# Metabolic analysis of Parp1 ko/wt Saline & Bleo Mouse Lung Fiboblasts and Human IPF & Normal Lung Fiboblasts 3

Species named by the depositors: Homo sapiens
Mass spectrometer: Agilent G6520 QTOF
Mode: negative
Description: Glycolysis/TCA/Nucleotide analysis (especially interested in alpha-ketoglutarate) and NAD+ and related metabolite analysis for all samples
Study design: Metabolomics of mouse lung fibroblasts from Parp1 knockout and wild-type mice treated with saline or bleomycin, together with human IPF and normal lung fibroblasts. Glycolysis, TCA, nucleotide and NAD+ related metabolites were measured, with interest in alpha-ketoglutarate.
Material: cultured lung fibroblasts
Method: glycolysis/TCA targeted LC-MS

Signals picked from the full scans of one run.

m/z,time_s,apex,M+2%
235.179,1788,1.6e3,-
959.986,1802,2.3e3,-
171.137,1815,1.7e3,-
284.268,1826,1.7e3,-
193.055,1833,1.8e3,-
194.905,1841,2.4e3,-
232.924,1848,2.0e3,-
285.100,1891,2.8e3,-
256.233,1892,2.5e3,-
115.075,1892,1.7e3,-
248.042,1917,1.6e3,-
1005.970,1935,1.8e3,-
136.891,1935,1.7e3,-
281.247,1947,1.7e3,-
249.034,1949,4.6e3,-
284.267,1953,1.6e3,-
258.920,1988,1.8e3,-
281.248,2071,1.7e3,-
935.964,2074,2.0e3,-
785.975,2074,1.6e3,-
